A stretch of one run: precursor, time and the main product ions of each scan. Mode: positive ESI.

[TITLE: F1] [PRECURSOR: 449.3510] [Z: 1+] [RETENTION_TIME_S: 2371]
#peak_mz	Relative [%]
101.0638	2
141.0224	66
142.0340	57
143.0312	13
148.9992	6
149.9674	3
289.1697	36
290.1530	90
291.0990	100
291.9334	2
307.1997	3
308.1552	17
309.1743	18
431.4059	7
433.1500	5
$$$$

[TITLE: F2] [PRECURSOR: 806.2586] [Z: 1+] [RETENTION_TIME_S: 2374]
#peak_mz	Relative [%]
209.0313	4
223.0323	10
225.0315	6
267.0063	9
268.0816	5
281.0307	36
282.0481	17
282.9966	20
297.1268	17
299.0895	6
341.0651	13
342.0766	9
343.0335	8
355.1226	31
356.1827	10
357.1329	22
371.1274	34
372.1259	19
373.1229	28
389.2101	3
390.2021	3
429.0801	14
430.1615	16
431.0828	63
445.1606	16
446.2174	15
447.2066	20
448.0357	3
503.0803	26
504.1799	46
505.1270	83
519.2234	7
521.2406	18
595.0387	3
741.2340	5
743.1068	100
$$$$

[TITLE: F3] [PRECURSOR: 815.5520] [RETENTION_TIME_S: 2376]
#peak_mz	Relative [%]
199.0133	32
335.2344	6
350.6888	6
371.2766	5
387.3011	7
442.1964	6
495.2318	6
497.3017	5
511.1770	5
519.1844	9
551.2921	11
559.3666	6
564.3994	7
571.4524	9
593.1926	11
594.2880	6
616.6404	6
622.0144	9
623.6720	17
630.6384	100
632.9849	5
640.5878	6
674.5120	6
730.9001	7
741.3754	11
752.4495	6
755.3390	12
756.3309	14
757.6969	12
779.8796	5
783.7725	7
785.4918	10
786.2206	5
797.7054	57
798.6095	18
815.5438	60
$$$$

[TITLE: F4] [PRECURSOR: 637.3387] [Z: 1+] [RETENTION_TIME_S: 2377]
#peak_mz	Relative [%]
215.0435	3
229.0139	6
267.1405	3
281.0651	3
285.0635	6
297.0734	16
311.0876	3
318.9929	2
337.1566	3
353.1400	22
367.1552	11
375.0506	38
385.1510	4
417.2182	4
431.1516	100
432.1123	4
581.2395	25
$$$$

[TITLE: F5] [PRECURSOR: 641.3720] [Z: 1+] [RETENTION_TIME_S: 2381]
#peak_mz	Relative [%]
184.9583	3
194.9660	100
281.1173	7
282.0927	6
297.1355	3
298.1667	4
299.1450	3
312.1943	4
356.0647	6
397.2131	4
401.3609	3
409.4532	3
433.3852	7
456.4417	6
469.4254	4
501.4386	3
504.3963	4
506.1404	4
509.3001	3
536.9287	5
560.5515	3
577.6431	3
578.6459	7
581.3790	9
582.4524	4
583.4241	5
584.3765	4
585.2762	3
596.0028	17
596.6953	3
605.5923	4
611.4343	3
622.8369	7
623.5323	19
624.4838	17
625.0925	3
$$$$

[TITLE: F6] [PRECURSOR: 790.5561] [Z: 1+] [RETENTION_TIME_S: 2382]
#peak_mz	Relative [%]
198.8960	10
535.3295	4
605.5792	100
649.6125	5
727.2068	3
772.6078	5
773.6173	6
$$$$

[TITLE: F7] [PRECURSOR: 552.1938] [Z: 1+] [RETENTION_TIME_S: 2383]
#peak_mz	Relative [%]
137.0802	3
221.1242	6
231.1837	3
237.1369	14
238.2026	3
239.2266	11
257.1899	3
286.3151	3
295.2222	2
336.2415	3
355.0967	11
371.1204	33
411.3888	3
421.4874	4
431.2333	5
434.3925	3
445.0288	100
445.7870	4
447.2514	4
448.1653	3
454.4345	7
470.4703	27
476.3988	3
478.3833	7
489.4526	4
494.0501	4
494.7047	2
495.5922	8
496.3918	14
507.5177	37
516.5684	4
517.6205	3
533.4592	10
534.4399	36
535.3256	24
543.3979	4
$$$$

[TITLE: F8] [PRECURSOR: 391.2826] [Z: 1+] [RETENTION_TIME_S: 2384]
#peak_mz	Relative [%]
113.0616	29
148.9777	100
167.0022	20
261.0139	22
279.1447	97
373.3970	7
$$$$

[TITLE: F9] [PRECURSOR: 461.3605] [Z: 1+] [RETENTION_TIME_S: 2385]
#peak_mz	Relative [%]
149.0225	100
154.1584	11
167.0332	4
255.1186	3
267.0831	2
328.0921	3
341.3061	6
386.3080	2
387.1679	3
389.2481	6
396.0933	3
401.2241	2
401.2524	2
$$$$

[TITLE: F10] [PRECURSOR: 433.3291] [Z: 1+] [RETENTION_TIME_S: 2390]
#peak_mz	Relative [%]
99.0764	14
127.0811	56
141.0832	65
149.0108	28
167.0199	4
211.0545	3
269.0110	2
273.8394	2
275.1105	100
287.8554	3
289.1008	98
293.1489	31
307.1542	29
313.3576	2
319.0840	5
320.8993	24
321.8729	2
322.9633	16
345.0713	8
370.1974	2
397.1138	3
415.4419	15
416.4237	5
417.1969	4
$$$$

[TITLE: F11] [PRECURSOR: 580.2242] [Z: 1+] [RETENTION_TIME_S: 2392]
#peak_mz	Relative [%]
165.1046	7
181.0678	7
239.2124	7
267.2343	8
321.3275	8
355.1383	18
358.1441	9
371.1635	27
401.0415	8
416.2990	7
422.3086	7
432.4450	9
438.7025	8
445.1628	88
463.3678	7
474.9458	21
477.4541	11
481.4153	7
482.5230	61
493.6032	8
499.6099	11
503.6686	7
505.4799	7
507.5790	9
517.4057	62
519.0385	7
520.2589	21
521.4141	11
534.8934	29
535.6220	59
544.4507	11
550.4274	14
561.8804	32
562.5741	100
563.4621	29
564.2630	47
$$$$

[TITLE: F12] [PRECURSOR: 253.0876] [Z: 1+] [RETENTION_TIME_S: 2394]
#peak_mz	Relative [%]
105.1400	2
109.1341	3
111.1229	3
125.0973	2
135.0297	3
139.1779	3
141.1414	3
147.1103	6
151.0513	5
161.1050	2
165.0852	2
168.9701	5
175.0093	5
177.0888	5
179.1140	3
180.1574	3
193.0888	17
194.9708	73
196.1804	2
197.0493	5
207.1483	15
210.9214	98
217.2348	21
224.2178	3
225.1674	7
235.1027	100
235.7501	4
$$$$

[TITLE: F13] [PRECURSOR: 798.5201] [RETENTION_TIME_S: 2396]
#peak_mz	Relative [%]
184.0515	44
222.0237	19
223.0139	4
306.0021	4
393.3907	4
455.1731	4
459.2938	24
460.2768	40
493.2213	5
496.4040	19
505.1334	5
561.2357	6
577.4077	9
581.2463	5
599.5396	39
603.2963	4
613.4939	8
626.6049	25
634.4744	4
637.2710	4
657.5092	9
668.5225	5
697.5060	10
699.6293	4
700.6619	6
703.1178	12
722.6586	4
727.5791	15
738.4121	6
739.5463	11
740.8218	5
746.2866	6
754.6068	6
762.9808	5
780.5953	100
781.5864	9
$$$$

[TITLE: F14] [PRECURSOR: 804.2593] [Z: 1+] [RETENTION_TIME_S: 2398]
#peak_mz	Relative [%]
184.0361	4
207.0152	5
223.0549	7
266.9145	9
280.9929	51
297.0707	12
299.0283	3
315.0006	3
341.0160	13
355.0367	41
371.0504	52
389.0337	5
415.0706	4
429.0543	54
445.0953	60
503.0698	100
519.1329	25
542.1749	2
605.4058	3
619.5499	16
725.1433	3
740.4824	12
741.2404	52
785.6941	4
786.6396	3
$$$$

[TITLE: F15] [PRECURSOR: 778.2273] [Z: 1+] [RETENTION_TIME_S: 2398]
#peak_mz	Relative [%]
184.0805	13
223.0934	4
281.1074	12
282.0838	10
283.0474	8
297.0593	7
298.0562	4
299.0760	5
341.0657	3
343.1059	4
355.1561	17
356.1577	5
357.1375	11
361.3463	4
371.1321	12
372.1200	4
373.1695	16
389.2078	3
391.1087	4
418.3305	7
429.1825	15
430.1325	15
431.1787	17
445.2181	9
446.2258	14
447.1690	14
503.1902	12
504.2357	12
505.1984	50
520.1548	7
521.1119	8
727.2399	4
741.5111	6
742.5365	22
743.1871	100
760.2936	8
$$$$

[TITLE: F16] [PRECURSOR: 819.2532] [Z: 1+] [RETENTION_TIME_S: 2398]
#peak_mz	Relative [%]
95.0857	17
125.9502	19
137.9302	18
165.0067	17
184.0725	24
191.8983	17
195.0020	73
198.9727	100
259.2942	15
287.6817	15
301.7938	17
301.8796	18
356.1549	18
439.2203	27
479.3834	17
496.1810	15
538.2497	28
562.2518	40
575.4993	91
602.5145	38
732.9477	20
766.8374	18
774.4954	19
$$$$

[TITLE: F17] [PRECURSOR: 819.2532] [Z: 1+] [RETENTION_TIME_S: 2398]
#peak_mz	Relative [%]
575.5390	100
576.6310	3
601.5421	35
602.5328	34
633.5874	2
634.8400	3
647.5712	8
774.5922	3
$$$$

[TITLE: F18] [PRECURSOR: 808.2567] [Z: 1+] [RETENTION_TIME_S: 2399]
#peak_mz	Relative [%]
215.0726	3
282.0764	6
283.0356	7
343.1721	3
355.0842	4
356.0523	5
357.1434	6
359.1473	3
371.3142	3
372.1602	5
373.1806	8
374.1855	5
375.0870	4
430.1710	3
431.2125	10
432.2039	8
433.1432	4
445.1855	3
446.2354	3
447.1397	8
448.2115	4
449.1136	5
505.1300	12
506.4043	8
507.1231	13
521.0703	3
523.2559	4
623.5515	100
624.5100	5
667.5345	11
743.9424	6
745.1171	23
750.7551	5
772.7943	6
789.6255	8
790.6156	17
$$$$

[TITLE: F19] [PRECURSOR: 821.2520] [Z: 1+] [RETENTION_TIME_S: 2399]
#peak_mz	Relative [%]
110.9817	4
113.0638	4
116.0068	4
120.9655	17
124.0366	7
137.0541	4
184.0724	33
195.0020	13
222.0126	100
250.9159	3
312.8583	4
313.2724	7
433.2292	8
450.9718	7
500.8431	4
508.1054	4
513.5787	4
528.0178	4
577.5034	9
600.5062	7
621.4683	8
622.4830	7
682.0574	4
700.1373	5
715.0808	4
$$$$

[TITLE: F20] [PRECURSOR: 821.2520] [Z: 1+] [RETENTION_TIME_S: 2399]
#peak_mz	Relative [%]
221.8896	36
222.9438	4
339.3439	16
340.3003	7
371.0475	4
372.0577	5
433.3222	17
483.2979	4
564.2469	6
566.2277	4
575.5278	29
576.6456	100
577.5270	60
599.6570	8
600.7858	5
601.6580	4
602.6027	14
603.5985	22
604.5668	10
621.5674	17
622.6028	11
626.9033	21
635.5175	5
636.6061	5
647.6803	4
648.6166	27
649.5922	6
656.4293	4
719.5215	24
720.5354	7
761.6058	12
762.5327	4
775.6512	6
802.6503	7
803.6489	13
804.4963	4
$$$$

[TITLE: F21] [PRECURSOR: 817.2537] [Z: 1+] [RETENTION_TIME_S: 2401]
#peak_mz	Relative [%]
194.9988	10
198.9664	100
219.1747	19
310.9983	7
338.0444	9
399.3724	8
461.3452	8
470.4352	8
499.5809	7
513.4766	15
526.4221	17
535.4191	37
537.3899	15
562.4288	18
576.4523	18
577.5381	10
581.6953	7
583.6310	7
599.7340	64
600.6732	55
623.8996	15
630.9630	16
632.4563	36
641.6373	15
645.6106	61
663.5870	20
688.5281	53
719.6005	8
729.7609	16
743.6350	16
744.5593	11
757.1248	16
772.6382	20
789.7058	8
798.8048	29
799.6875	51
$$$$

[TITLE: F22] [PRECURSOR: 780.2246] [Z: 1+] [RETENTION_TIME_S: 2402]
#peak_mz	Relative [%]
183.9681	37
281.0547	6
283.0649	8
356.1042	5
357.0408	11
358.1317	5
372.1631	6
373.1170	8
374.0538	4
418.2562	7
419.2775	8
430.1789	8
431.0462	10
432.1255	6
433.1628	6
447.0970	10
448.2376	4
449.1411	4
503.9824	4
505.0705	24
506.1597	13
507.1586	19
521.2123	5
522.1957	6
563.5784	18
595.5444	5
621.4706	4
639.6322	20
650.5812	5
681.5074	5
717.7230	4
721.4421	4
743.6438	6
745.0439	100
761.6870	13
762.5762	10
$$$$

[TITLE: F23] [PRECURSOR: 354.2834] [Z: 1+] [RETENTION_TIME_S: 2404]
#peak_mz	Relative [%]
103.0561	100
175.0561	71
266.9491	8
309.1789	4
336.3185	10
337.2219	34
$$$$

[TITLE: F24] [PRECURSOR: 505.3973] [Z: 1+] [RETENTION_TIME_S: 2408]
#peak_mz	Relative [%]
193.1734	4
217.1787	2
223.0194	5
235.2821	6
242.2621	7
250.2525	4
281.2495	20
282.0653	18
283.0323	27
283.9718	2
295.2434	2
302.3665	3
311.1185	2
342.9992	5
361.0586	3
373.3098	2
401.0544	7
403.2870	4
417.0723	12
418.2125	5
424.3535	3
426.4492	4
431.1025	5
433.3566	3
442.3466	7
450.2754	2
459.3914	13
460.3316	100
487.4723	24
488.5417	6
489.2192	29
$$$$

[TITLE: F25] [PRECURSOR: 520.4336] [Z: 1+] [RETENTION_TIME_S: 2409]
#peak_mz	Relative [%]
151.0871	5
155.1721	13
157.0446	5
177.0375	7
181.0948	6
184.1142	8
189.0127	5
255.1230	8
271.9482	6
282.1548	9
297.0706	4
345.1034	5
348.2081	4
378.3611	4
379.3816	4
390.3147	8
402.9853	5
406.2725	7
415.2572	15
416.1078	26
417.1912	14
421.3840	10
423.3229	9
429.1478	8
430.1148	41
439.0691	5
447.3003	33
457.4119	22
460.2216	5
472.6577	6
475.4342	100
476.3220	14
485.3126	11
502.4756	71
503.4971	54
504.2143	40
$$$$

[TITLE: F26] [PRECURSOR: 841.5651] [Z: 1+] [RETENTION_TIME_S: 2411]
#peak_mz	Relative [%]
198.9251	12
309.3276	5
415.3720	6
538.4000	6
555.0386	5
558.4475	6
579.3242	6
585.2883	6
586.3501	15
621.5126	8
624.6621	25
625.6311	8
649.6777	18
650.6386	6
655.6248	7
656.6829	100
657.6667	11
665.6570	9
700.5605	6
737.0070	6
743.7975	7
753.8716	8
754.7998	14
755.6925	7
760.7917	8
764.6476	10
767.6062	9
768.6372	6
778.7029	8
781.5662	12
783.5824	16
806.4100	6
810.6772	5
822.8293	14
823.6769	52
824.7042	14
$$$$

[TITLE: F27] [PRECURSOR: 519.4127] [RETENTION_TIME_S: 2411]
#peak_mz	Relative [%]
95.0843	40
100.1113	100
117.8986	36
119.8777	41
123.1159	46
148.1899	46
163.0578	56
206.8846	35
255.1187	43
281.0516	66
299.0610	52
335.0068	42
344.9752	73
415.0367	80
418.2175	67
494.6587	52
$$$$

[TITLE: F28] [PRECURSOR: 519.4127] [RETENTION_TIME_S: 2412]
#peak_mz	Relative [%]
165.1422	4
237.1230	6
254.1208	6
255.1920	6
264.3198	6
277.1214	5
281.0758	22
282.1184	5
291.2512	6
297.1628	5
323.1469	7
329.2240	9
334.9377	8
383.4601	9
387.2108	5
392.4085	5
415.0764	33
416.1482	11
417.2289	6
421.4859	7
425.1897	8
429.0712	66
430.1963	11
431.2802	6
445.2549	14
456.3416	9
457.2704	7
459.3813	9
461.4198	25
463.5085	9
474.1616	44
475.5041	6
483.4359	10
501.3634	84
502.4243	30
503.1506	100
$$$$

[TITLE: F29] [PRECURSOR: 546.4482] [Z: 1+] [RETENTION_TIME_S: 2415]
#peak_mz	Relative [%]
207.9553	2
289.1952	2
441.2507	10
445.8693	2
447.3279	100
459.3238	8
483.3795	3
501.3869	2
511.3767	2
528.3857	10
529.4191	14
$$$$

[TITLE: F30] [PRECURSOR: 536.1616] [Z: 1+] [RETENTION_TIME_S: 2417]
#peak_mz	Relative [%]
147.0648	3
149.0441	59
167.0546	11
221.0833	12
223.0624	10
225.0422	3
239.0936	6
281.0499	77
299.0605	100
326.9643	6
341.0164	9
344.9746	23
359.0271	17
415.0349	47
503.1031	2
$$$$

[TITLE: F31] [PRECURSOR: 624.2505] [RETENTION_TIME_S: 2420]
#peak_mz	Relative [%]
313.3168	3
429.1100	15
439.4633	4
503.1800	23
517.1660	2
519.0857	100
519.9352	3
561.5270	3
579.5755	2
606.3274	7
607.2675	3
$$$$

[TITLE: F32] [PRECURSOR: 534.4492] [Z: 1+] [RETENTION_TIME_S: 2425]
#peak_mz	Relative [%]
151.0965	13
155.0818	14
177.1136	10
193.2073	9
212.7778	8
221.1237	10
223.0997	9
241.1754	8
253.2093	11
265.0292	14
311.2881	8
341.1447	12
345.3389	12
368.8707	12
394.1639	9
403.2947	11
404.2533	13
419.2279	8
430.1857	14
440.2331	10
443.3064	13
447.2791	35
453.1856	13
460.2571	12
471.3200	11
474.4542	33
475.3747	11
476.3358	14
489.4105	46
491.2057	11
492.5334	16
500.3181	12
516.3754	91
517.3441	100
525.3448	9
528.6834	28
$$$$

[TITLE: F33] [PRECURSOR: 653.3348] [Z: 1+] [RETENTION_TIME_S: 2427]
#peak_mz	Relative [%]
323.1865	2
353.1279	8
369.1361	8
383.1826	5
391.0771	23
401.1923	4
417.1967	4
447.1275	100
447.9724	3
597.3535	15
635.5906	3
$$$$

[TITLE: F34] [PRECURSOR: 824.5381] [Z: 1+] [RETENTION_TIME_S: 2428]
#peak_mz	Relative [%]
184.0617	19
343.3773	5
386.4145	4
489.3987	4
551.6278	5
585.7365	5
589.8549	6
591.5790	3
623.4401	9
624.4164	3
625.6172	100
626.5383	5
630.0840	7
631.1224	8
639.7144	4
647.6248	3
661.7666	4
662.9205	4
683.5646	11
703.7382	4
725.7683	3
739.5409	7
743.5959	7
761.3372	7
764.4746	10
765.6003	17
766.6156	10
779.7513	7
788.6339	13
789.5652	8
790.7922	4
791.4935	5
795.5488	5
806.6272	63
807.7227	8
808.7693	6
$$$$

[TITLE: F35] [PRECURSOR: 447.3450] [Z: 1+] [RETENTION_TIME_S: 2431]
#peak_mz	Relative [%]
85.0929	14
99.0918	13
141.0989	59
148.9944	8
289.0908	100
307.1833	16
$$$$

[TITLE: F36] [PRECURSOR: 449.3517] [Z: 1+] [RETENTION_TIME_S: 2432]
#peak_mz	Relative [%]
86.1051	8
99.0488	17
100.0772	8
141.0834	68
142.0870	55
143.0821	12
149.0289	8
149.9888	7
150.9838	4
289.0947	38
290.1176	100
291.1276	92
307.3296	2
308.2432	15
309.2488	24
313.3043	2
389.3097	2
391.3954	3
404.3441	3
431.3638	12
433.1459	2
$$$$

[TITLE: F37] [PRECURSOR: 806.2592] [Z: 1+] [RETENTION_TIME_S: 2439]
#peak_mz	Relative [%]
184.1010	33
223.1856	12
267.1110	20
281.1107	47
283.0664	18
297.0430	19
341.1921	27
355.1631	25
357.1328	36
371.1154	58
372.1360	19
373.2137	31
385.3760	36
429.2103	23
431.2245	58
445.0329	32
446.1971	27
447.1558	25
503.1149	30
504.1192	55
505.1175	100
521.2632	18
607.6594	15
620.6462	33
621.5808	77
652.5806	14
661.1086	15
664.4976	19
665.5697	41
701.5679	25
719.5836	18
742.3429	31
743.2579	70
747.6062	17
787.7419	40
788.6985	89
$$$$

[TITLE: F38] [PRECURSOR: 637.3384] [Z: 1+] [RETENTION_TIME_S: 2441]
#peak_mz	Relative [%]
99.0260	40
133.1008	4
147.1163	36
159.0199	4
161.0354	5
179.0458	4
181.0076	4
189.1629	5
197.0021	8
223.0506	5
225.0665	9
243.0171	9
255.0234	4
255.0770	12
257.0381	4
260.9736	14
279.1132	3
281.1291	21
293.1289	5
297.1238	3
311.0858	5
311.1395	28
313.1011	4
336.9958	3
337.0286	5
337.1914	12
367.2020	32
369.1631	6
375.1104	8
385.2119	11
393.0628	12
431.1728	66
449.1292	100
469.1151	3
525.1761	8
581.2381	9
$$$$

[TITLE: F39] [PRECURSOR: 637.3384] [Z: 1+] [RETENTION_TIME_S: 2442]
#peak_mz	Relative [%]
225.0659	1
254.9641	1
279.0547	1
280.9368	2
311.1084	4
319.1351	2
337.1909	4
353.2411	3
367.2122	9
369.2324	4
375.0965	25
376.0760	3
385.2930	3
393.0760	2
417.1957	3
431.1898	64
432.1134	6
449.1353	21
450.0936	5
525.1998	5
581.2707	56
591.5927	2
619.4553	3
637.3429	100
$$$$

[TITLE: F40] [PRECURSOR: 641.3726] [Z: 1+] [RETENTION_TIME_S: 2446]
#peak_mz	Relative [%]
194.9363	100
253.1702	3
281.1045	6
283.1735	3
285.2373	4
297.1143	3
354.3642	3
369.3210	4
447.5012	3
451.2881	4
452.2460	5
456.3967	13
459.3805	4
465.2540	3
469.4240	3
505.2884	3
506.2260	6
510.8061	4
517.5278	32
518.2961	5
535.9032	7
553.6921	3
560.6006	6
561.6686	4
564.0111	4
578.5286	5
580.5560	3
581.5294	7
583.2781	6
595.2506	7
596.2761	9
597.1679	7
605.7142	3
622.7714	7
623.4373	26
624.3726	6
$$$$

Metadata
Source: Mus musculus
Acquired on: LTQ Orbitrap Velos Pro
Method: lipidomics LC-MS/MS positive mode, LTQ Orbitrap Velos Pro
Time: 2 days
Material: lung
Data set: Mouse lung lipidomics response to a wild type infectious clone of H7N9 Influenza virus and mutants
